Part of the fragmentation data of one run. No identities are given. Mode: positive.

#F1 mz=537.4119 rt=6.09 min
267.117 <0.327>
283.261 <0.345>
307.197 <0.569>
340.327 <1.000>
535.387 <0.362>

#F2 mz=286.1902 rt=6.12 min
132.055 <0.107>
146.059 <0.200>
147.068 <0.116>
159.070 <0.373>
172.077 <0.111>
174.059 <0.333>
175.063 <0.587>
176.063 <0.138>
186.055 <1.000>
187.060 <0.156>
188.072 <0.311>
189.071 <0.093>
197.090 <0.124>
200.072 <0.107>
214.094 <0.116>
237.132 <0.133>
268.170 <0.116>
284.324 <0.147>

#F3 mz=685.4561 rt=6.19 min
264.924 <0.629>
295.153 <0.772>
313.261 <1.000>
496.265 <0.686>
552.319 <0.686>
619.340 <0.886>
683.882 <0.686>

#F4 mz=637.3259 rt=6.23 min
83.055 <0.080>
147.115 <0.297>
227.043 <0.078>
257.057 <0.108>
260.989 <0.093>
295.116 <0.119>
337.021 <0.812>
338.029 <0.194>
368.674 <0.069>
393.085 <0.588>
394.090 <0.075>
469.105 <0.091>
470.112 <0.056>
525.177 <0.476>
526.195 <0.099>
581.243 <1.000>
582.239 <0.259>
583.233 <0.086>

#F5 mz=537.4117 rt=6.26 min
275.188 <0.971>
283.293 <0.771>
287.947 <0.886>
369.207 <0.685>
378.653 <0.971>
497.301 <0.571>
508.521 <0.857>
517.356 <1.000>
535.401 <0.657>

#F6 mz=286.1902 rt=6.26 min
111.971 <0.132>
119.075 <0.132>
146.076 <0.128>
147.061 <0.144>
158.060 <0.108>
162.052 <0.252>
172.069 <0.128>
174.058 <0.096>
175.065 <0.756>
176.066 <0.136>
186.056 <1.000>
188.073 <0.280>
199.090 <0.124>
202.083 <0.104>
203.094 <0.100>
258.202 <0.128>
271.184 <0.116>
284.131 <0.104>

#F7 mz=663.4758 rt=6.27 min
147.118 <0.089>
327.074 <0.080>
363.162 <0.102>
383.141 <0.316>
384.137 <0.137>
439.200 <0.386>
440.208 <0.139>
441.212 <0.110>
495.263 <1.000>
496.271 <0.209>
529.298 <0.072>
551.326 <0.544>
552.327 <0.316>
553.334 <0.115>
555.272 <0.137>
585.116 <0.075>
607.379 <0.295>
622.641 <0.094>

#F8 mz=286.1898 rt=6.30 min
146.069 <0.104>
147.067 <0.115>
168.062 <0.111>
173.082 <0.141>
175.061 <0.463>
176.067 <0.085>
184.068 <0.093>
185.081 <0.126>
186.053 <1.000>
186.881 <0.089>
187.064 <0.115>
188.068 <0.389>
201.075 <0.207>
202.080 <0.222>
217.108 <0.096>
258.137 <0.100>
272.198 <0.111>
273.203 <0.093>

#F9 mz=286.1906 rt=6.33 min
133.053 <0.071>
146.055 <0.080>
159.072 <0.060>
170.093 <0.058>
174.960 <0.058>
175.063 <0.321>
186.056 <1.000>
187.060 <0.084>
188.071 <0.146>
189.080 <0.075>
198.084 <0.055>
200.072 <0.102>
201.077 <0.104>
231.192 <0.053>
258.191 <0.128>
272.205 <0.208>
273.209 <0.111>
284.195 <0.060>

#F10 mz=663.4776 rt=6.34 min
143.011 <0.067>
161.023 <0.071>
327.076 <0.116>
330.364 <0.073>
383.143 <0.235>
385.131 <0.075>
439.200 <0.537>
440.199 <0.183>
473.819 <0.087>
495.264 <1.000>
496.267 <0.175>
500.704 <0.094>
551.323 <0.861>
552.344 <0.297>
553.341 <0.073>
607.393 <0.166>
608.394 <0.152>
609.389 <0.083>

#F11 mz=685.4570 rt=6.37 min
229.142 <0.500>
245.120 <0.583>
283.262 <0.708>
290.952 <0.583>
383.145 <0.458>
387.098 <0.396>
440.216 <0.271>
441.213 <0.625>
495.243 <0.583>
497.274 <0.542>
498.269 <1.000>
587.263 <0.562>
673.405 <0.438>

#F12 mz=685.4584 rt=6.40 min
133.032 <1.000>
372.307 <0.556>
403.190 <0.834>
442.782 <0.722>
495.248 <0.528>
537.205 <0.778>
537.412 <0.667>

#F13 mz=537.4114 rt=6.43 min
81.069 <0.548>
125.096 <0.645>
135.120 <0.565>
163.145 <0.613>
192.182 <0.451>
239.238 <0.516>
247.251 <0.355>
265.246 <1.000>
275.274 <0.435>
279.691 <0.500>
286.177 <0.371>
293.262 <0.484>
306.161 <0.355>
363.188 <0.419>
369.202 <0.838>
379.251 <0.419>
436.300 <0.387>
496.291 <0.532>

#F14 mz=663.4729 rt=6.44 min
222.258 <0.068>
255.099 <0.102>
289.017 <0.129>
334.006 <0.063>
383.148 <0.264>
384.145 <0.162>
406.228 <0.081>
439.203 <0.352>
440.201 <0.120>
441.227 <0.093>
495.265 <0.971>
496.264 <0.210>
497.265 <0.072>
551.330 <1.000>
552.344 <0.217>
553.339 <0.086>
607.394 <0.260>
608.408 <0.147>

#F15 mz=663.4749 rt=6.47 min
289.008 <0.100>
290.028 <0.086>
327.078 <0.236>
333.983 <0.149>
335.997 <0.073>
383.143 <0.183>
384.152 <0.071>
439.204 <0.652>
440.207 <0.187>
495.262 <1.000>
496.270 <0.212>
497.273 <0.149>
529.328 <0.073>
551.328 <0.894>
552.341 <0.287>
607.391 <0.291>
608.396 <0.114>
661.489 <0.147>

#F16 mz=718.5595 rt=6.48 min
81.069 <0.095>
83.078 <0.092>
121.100 <0.107>
137.135 <0.086>
150.133 <0.065>
159.056 <0.092>
203.122 <0.062>
238.232 <0.071>
239.237 <0.080>
265.254 <0.249>
266.264 <0.089>
283.283 <0.136>
327.290 <0.080>
415.192 <0.089>
497.287 <0.074>
575.501 <0.347>
577.520 <1.000>
578.517 <0.267>

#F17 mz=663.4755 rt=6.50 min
251.032 <0.117>
277.923 <0.110>
307.008 <0.101>
307.109 <0.080>
326.150 <0.120>
383.140 <0.519>
384.140 <0.101>
419.215 <0.083>
439.202 <0.776>
440.215 <0.267>
495.262 <1.000>
496.009 <0.083>
496.275 <0.356>
551.329 <0.733>
552.325 <0.288>
607.399 <0.304>
608.409 <0.196>
661.490 <0.163>

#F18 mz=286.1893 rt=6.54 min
79.056 <0.054>
120.044 <0.058>
146.052 <0.103>
147.087 <0.040>
160.079 <0.049>
174.059 <0.063>
175.062 <0.369>
185.087 <0.040>
186.056 <1.000>
188.070 <0.499>
189.075 <0.043>
198.080 <0.047>
201.065 <0.054>
209.134 <0.054>
229.239 <0.047>
269.184 <0.065>
284.171 <0.058>
284.288 <0.090>

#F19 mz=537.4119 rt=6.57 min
369.206 <1.000>
370.206 <0.623>
479.344 <0.393>

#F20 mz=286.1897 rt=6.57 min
104.044 <0.092>
130.063 <0.169>
146.061 <0.169>
147.064 <0.258>
159.064 <0.095>
172.086 <0.101>
174.060 <0.080>
175.063 <0.567>
176.065 <0.217>
186.054 <1.000>
187.061 <0.089>
188.073 <0.234>
189.084 <0.080>
198.089 <0.095>
200.066 <0.134>
232.163 <0.080>
242.141 <0.086>
284.291 <0.172>

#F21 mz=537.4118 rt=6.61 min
145.015 <0.312>
260.173 <0.422>
369.202 <1.000>
370.218 <0.344>
467.321 <0.594>
495.299 <0.312>
524.091 <0.672>
534.304 <0.234>

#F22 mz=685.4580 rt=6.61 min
299.218 <0.618>
311.188 <0.883>
413.298 <0.735>
497.273 <1.000>
568.463 <0.794>
659.221 <0.559>
681.889 <0.588>

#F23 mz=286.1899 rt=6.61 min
97.097 <0.127>
146.058 <0.185>
154.072 <0.078>
159.064 <0.208>
162.060 <0.075>
174.048 <0.091>
175.065 <0.663>
176.072 <0.097>
184.078 <0.081>
186.056 <1.000>
187.069 <0.078>
188.072 <0.107>
201.073 <0.211>
202.085 <0.107>
212.104 <0.094>
240.145 <0.101>
268.170 <0.081>
284.292 <0.143>

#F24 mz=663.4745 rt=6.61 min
286.165 <0.076>
309.111 <0.069>
327.083 <0.184>
382.933 <0.081>
383.130 <0.115>
384.156 <0.081>
439.201 <0.293>
440.200 <0.175>
495.262 <1.000>
496.263 <0.242>
497.274 <0.058>
537.262 <0.069>
551.332 <0.318>
552.348 <0.071>
553.322 <0.097>
607.392 <0.168>
608.384 <0.136>
609.386 <0.060>

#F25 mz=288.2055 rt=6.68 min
146.055 <0.052>
147.068 <0.225>
159.072 <0.054>
172.069 <0.085>
174.052 <0.109>
175.063 <0.371>
186.054 <1.000>
187.051 <0.047>
187.151 <0.069>
188.068 <0.154>
189.084 <0.064>
198.090 <0.135>
200.066 <0.080>
201.083 <0.147>
202.084 <0.109>
203.094 <0.054>
272.172 <0.069>
286.179 <0.579>

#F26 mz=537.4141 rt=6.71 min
156.096 <0.465>
270.178 <0.352>
369.200 <1.000>
370.214 <0.267>
421.842 <0.282>
498.397 <0.324>
529.798 <0.436>
533.885 <0.352>
534.660 <0.282>
535.403 <0.282>

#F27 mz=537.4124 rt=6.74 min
162.028 <0.530>
249.137 <0.454>
260.163 <0.349>
274.143 <0.288>
282.286 <0.333>
325.287 <0.288>
337.189 <0.364>
353.271 <0.424>
369.203 <1.000>
371.212 <0.318>
442.941 <0.333>
463.306 <0.379>
481.719 <0.485>
495.356 <0.379>

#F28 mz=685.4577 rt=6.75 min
86.062 <0.741>
272.089 <1.000>
298.281 <0.704>
441.213 <1.000>
538.416 <0.777>
609.402 <0.963>

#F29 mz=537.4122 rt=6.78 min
145.008 <0.333>
223.132 <0.350>
258.141 <0.450>
260.168 <0.417>
287.180 <0.534>
369.200 <1.000>
370.213 <0.283>
422.209 <0.500>
425.170 <0.550>
442.392 <0.417>
523.596 <0.333>

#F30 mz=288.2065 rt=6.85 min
146.057 <0.168>
147.068 <0.251>
158.052 <0.128>
159.073 <0.226>
172.069 <0.098>
174.056 <0.103>
175.062 <0.779>
176.068 <0.263>
184.112 <0.092>
186.053 <0.810>
187.054 <0.265>
188.077 <0.162>
189.072 <0.098>
200.066 <0.154>
201.079 <0.112>
202.078 <0.115>
247.109 <0.098>
286.179 <1.000>

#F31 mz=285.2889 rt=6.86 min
89.055 <0.036>
130.034 <0.082>
146.061 <0.210>
159.128 <0.052>
172.094 <0.046>
174.056 <0.055>
175.058 <0.366>
176.068 <0.057>
186.053 <1.000>
187.055 <0.063>
188.072 <0.153>
194.094 <0.042>
198.090 <0.063>
200.069 <0.086>
201.083 <0.073>
202.083 <0.052>
214.122 <0.046>
283.143 <0.050>

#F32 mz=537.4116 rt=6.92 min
184.086 <0.263>
200.929 <0.219>
259.135 <0.272>
286.169 <0.263>
287.190 <0.228>
298.204 <0.175>
347.198 <0.193>
369.200 <0.316>
468.437 <0.211>
475.429 <0.167>
493.428 <0.184>
495.299 <1.000>
496.294 <0.693>
534.384 <0.202>
534.856 <0.202>

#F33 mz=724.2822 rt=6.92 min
223.053 <0.038>
349.054 <0.038>
351.060 <0.040>
359.044 <0.038>
415.096 <0.078>
433.119 <0.060>
627.168 <0.044>
667.204 <0.131>
668.190 <0.070>
669.205 <0.093>
670.196 <0.039>
683.233 <1.000>
684.232 <0.283>
685.226 <0.303>
685.441 <0.063>
686.228 <0.092>
721.342 <0.057>
722.346 <0.079>

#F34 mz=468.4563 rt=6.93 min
116.057 <0.102>
172.119 <0.075>
188.164 <0.098>
274.258 <0.102>
286.036 <0.109>
310.311 <0.071>
311.176 <0.071>
311.295 <0.594>
312.290 <0.068>
328.321 <0.256>
368.348 <1.000>
369.350 <0.252>
370.364 <0.098>
412.358 <0.053>
448.404 <0.083>
465.406 <0.071>
466.370 <0.075>

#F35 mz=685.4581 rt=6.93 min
149.127 <0.038>
168.011 <0.043>
301.017 <0.046>
311.289 <0.038>
333.062 <0.061>
341.238 <0.043>
351.089 <0.043>
361.040 <0.049>
393.304 <0.044>
399.077 <0.046>
417.076 <0.041>
479.078 <0.038>
547.444 <0.047>
643.291 <1.000>
644.292 <0.383>
661.309 <0.055>
682.397 <0.041>
683.214 <0.040>

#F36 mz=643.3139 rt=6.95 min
159.104 <0.512>
184.095 <0.561>
199.144 <0.659>
209.097 <1.000>
251.123 <0.707>
251.194 <0.878>
260.162 <0.659>
279.114 <0.683>
284.271 <0.854>
305.201 <0.464>
345.159 <0.634>
376.152 <0.512>
393.165 <0.488>
622.292 <0.512>
623.294 <0.536>
641.454 <0.488>

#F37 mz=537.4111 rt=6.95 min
135.075 <0.243>
258.161 <0.200>
286.178 <0.191>
293.130 <0.243>
369.212 <0.235>
403.329 <0.191>
495.305 <1.000>
496.302 <0.583>
497.557 <0.191>
535.042 <0.122>

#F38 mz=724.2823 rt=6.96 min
223.046 <0.075>
333.037 <0.060>
359.047 <0.055>
371.064 <0.053>
399.079 <0.089>
403.114 <0.044>
415.098 <0.070>
627.170 <0.081>
667.200 <0.146>
668.205 <0.048>
669.205 <0.076>
683.235 <1.000>
684.230 <0.371>
685.233 <0.380>
686.220 <0.068>
701.224 <0.043>
721.362 <0.047>
722.359 <0.059>

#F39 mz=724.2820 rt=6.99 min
226.955 <0.037>
271.207 <0.034>
295.000 <0.034>
333.040 <0.098>
359.040 <0.046>
361.052 <0.064>
377.055 <0.034>
415.109 <0.087>
417.112 <0.031>
627.172 <0.080>
628.173 <0.033>
667.207 <0.135>
669.197 <0.057>
683.237 <1.000>
684.237 <0.383>
685.233 <0.336>
685.428 <0.061>
686.237 <0.162>

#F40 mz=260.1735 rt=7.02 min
132.077 <0.123>
143.080 <0.080>
146.061 <0.206>
147.067 <0.166>
159.068 <0.091>
162.053 <0.071>
172.078 <0.063>
175.062 <1.000>
176.081 <0.057>
186.058 <0.274>
188.073 <0.203>
189.078 <0.106>
200.073 <0.054>
201.075 <0.083>
204.096 <0.066>

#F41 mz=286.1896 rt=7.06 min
146.059 <0.265>
147.067 <0.106>
162.052 <0.147>
174.056 <0.158>
175.063 <0.548>
176.068 <0.149>
185.976 <0.092>
186.056 <1.000>
187.056 <0.130>
188.069 <0.357>
189.083 <0.106>
198.094 <0.125>
201.078 <0.135>
202.081 <0.130>
214.113 <0.099>
216.105 <0.132>
244.172 <0.078>
267.284 <0.085>

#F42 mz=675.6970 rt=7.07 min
81.069 <0.070>
97.102 <0.088>
100.071 <0.061>
139.117 <0.052>
142.128 <0.068>
156.139 <0.061>
184.170 <0.074>
226.209 <0.055>
254.252 <0.092>
268.260 <0.055>
296.294 <0.054>
303.304 <0.202>
304.311 <0.050>
321.318 <0.330>
322.314 <0.130>
338.340 <1.000>
339.345 <0.373>
340.349 <0.053>

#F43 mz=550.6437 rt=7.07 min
286.155 <0.264>
298.346 <0.875>
299.344 <0.444>
300.355 <0.375>
317.199 <0.319>
413.263 <0.416>
507.301 <0.333>
509.318 <1.000>
511.336 <0.278>
526.297 <0.458>
547.953 <0.361>
548.474 <0.222>

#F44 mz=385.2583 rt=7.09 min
91.051 <0.027>
102.012 <0.235>
116.041 <0.021>
118.975 <0.095>
160.994 <0.532>
161.995 <0.038>
162.989 <0.047>
182.800 <0.029>
231.095 <0.021>
273.121 <1.000>
274.121 <0.201>
275.120 <0.039>
288.266 <0.024>
359.213 <0.022>

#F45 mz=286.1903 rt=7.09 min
130.070 <0.048>
146.063 <0.183>
147.067 <0.094>
174.059 <0.086>
174.848 <0.041>
175.061 <0.592>
176.069 <0.086>
186.055 <1.000>
187.061 <0.122>
188.070 <0.116>
189.087 <0.076>
198.092 <0.073>
201.068 <0.066>
202.083 <0.051>
244.142 <0.053>
272.057 <0.041>
284.163 <0.046>
284.328 <0.054>

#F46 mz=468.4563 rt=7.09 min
85.065 <0.112>
102.089 <0.122>
113.073 <0.080>
116.055 <0.106>
171.051 <0.093>
172.116 <0.471>
194.006 <0.077>
199.117 <0.106>
284.024 <0.080>
311.294 <0.497>
312.305 <0.160>
314.208 <0.080>
328.315 <0.244>
329.230 <0.093>
368.350 <1.000>
369.349 <0.317>
370.370 <0.090>
412.373 <0.099>

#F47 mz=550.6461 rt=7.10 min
123.115 <0.523>
155.976 <0.385>
183.982 <0.323>
202.124 <0.323>
298.347 <0.985>
429.284 <0.308>
430.275 <0.292>
433.282 <0.415>
509.316 <1.000>
510.320 <0.754>
511.343 <0.308>
541.184 <0.292>

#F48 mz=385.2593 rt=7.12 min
102.012 <0.256>
118.974 <0.065>
160.995 <0.410>
162.991 <0.036>
231.098 <0.034>
273.120 <1.000>
274.124 <0.094>
275.115 <0.044>

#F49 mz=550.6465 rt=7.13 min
161.136 <0.816>
165.084 <0.658>
298.339 <0.895>
314.207 <0.789>
339.920 <0.526>
367.291 <0.658>
391.208 <0.605>
419.279 <0.842>
466.203 <0.500>
509.311 <1.000>
510.319 <0.605>
511.342 <0.553>
528.681 <0.868>
547.816 <0.553>

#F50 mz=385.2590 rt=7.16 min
102.012 <0.288>
118.972 <0.038>
126.038 <0.021>
160.994 <0.389>
231.099 <0.022>
273.120 <1.000>
274.123 <0.094>
275.117 <0.077>

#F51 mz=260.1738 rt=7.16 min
146.051 <0.124>
147.064 <0.158>
159.040 <0.074>
162.052 <0.087>
175.061 <1.000>
176.072 <0.098>
186.056 <0.372>
188.073 <0.077>
189.079 <0.127>
191.078 <0.069>
230.088 <0.058>
240.135 <0.077>
258.158 <0.063>

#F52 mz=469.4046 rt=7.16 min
68.054 <0.137>
95.085 <0.105>
158.060 <0.090>
167.072 <0.109>
172.116 <0.309>
266.034 <0.117>
311.294 <0.246>
312.087 <0.113>
312.286 <0.262>
328.321 <0.399>
348.423 <0.121>
368.348 <1.000>
369.354 <0.156>
370.364 <0.105>
385.168 <0.102>
395.367 <0.082>
425.318 <0.086>
466.438 <0.086>

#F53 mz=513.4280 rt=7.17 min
109.076 <1.000>
172.119 <0.532>
232.220 <0.426>
249.177 <0.638>
286.197 <0.553>
288.212 <0.404>
446.812 <0.426>
474.290 <0.553>

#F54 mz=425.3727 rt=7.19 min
310.221 <0.076>
314.174 <0.092>
340.861 <0.137>
351.236 <0.191>
391.259 <0.187>
393.277 <0.088>
407.292 <0.134>
409.896 <0.130>
416.777 <0.160>
423.321 <1.000>

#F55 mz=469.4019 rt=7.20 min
83.084 <0.600>
85.065 <0.480>
102.089 <0.560>
172.114 <0.920>
219.207 <0.520>
311.299 <1.000>
328.310 <0.460>
368.347 <0.620>
369.346 <0.460>
371.383 <0.640>
431.386 <0.480>
455.436 <0.640>
467.343 <0.620>

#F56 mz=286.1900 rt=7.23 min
134.062 <0.110>
146.059 <0.263>
147.069 <0.117>
148.078 <0.069>
159.063 <0.064>
160.078 <0.076>
175.060 <1.000>
176.071 <0.150>
186.054 <0.814>
188.071 <0.468>
189.074 <0.105>
199.063 <0.081>
200.125 <0.072>
201.082 <0.083>
202.084 <0.079>
230.145 <0.076>
276.023 <0.069>
284.186 <0.076>

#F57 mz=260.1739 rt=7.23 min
118.068 <0.094>
146.062 <0.244>
147.069 <0.238>
148.073 <0.072>
173.149 <0.081>
175.060 <1.000>
176.063 <0.284>
186.057 <0.409>
187.052 <0.075>
188.067 <0.163>
189.083 <0.122>
197.089 <0.069>
258.144 <0.125>
258.207 <0.106>

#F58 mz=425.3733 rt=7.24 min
156.095 <0.026>
254.161 <0.029>
365.223 <0.046>
385.254 <0.033>
407.287 <0.101>
408.290 <0.058>
409.288 <0.029>
422.297 <0.034>
423.320 <1.000>
423.461 <0.029>

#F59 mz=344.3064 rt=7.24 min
230.172 <0.284>
246.197 <0.207>
273.203 <0.190>
314.244 <0.491>
315.267 <0.207>
328.258 <0.888>
329.271 <1.000>
342.404 <0.284>

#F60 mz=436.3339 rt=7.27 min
175.059 <1.000>
383.382 <0.899>
408.285 <0.733>
426.476 <0.899>
433.331 <0.700>
434.344 <0.733>

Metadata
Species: Pseudomonas aeruginosa
MS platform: microTOF LC
Preparation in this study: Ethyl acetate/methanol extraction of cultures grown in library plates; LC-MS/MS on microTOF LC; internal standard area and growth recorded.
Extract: ethyl acetate/methanol
Genotype: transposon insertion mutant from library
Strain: PA14
Dataset: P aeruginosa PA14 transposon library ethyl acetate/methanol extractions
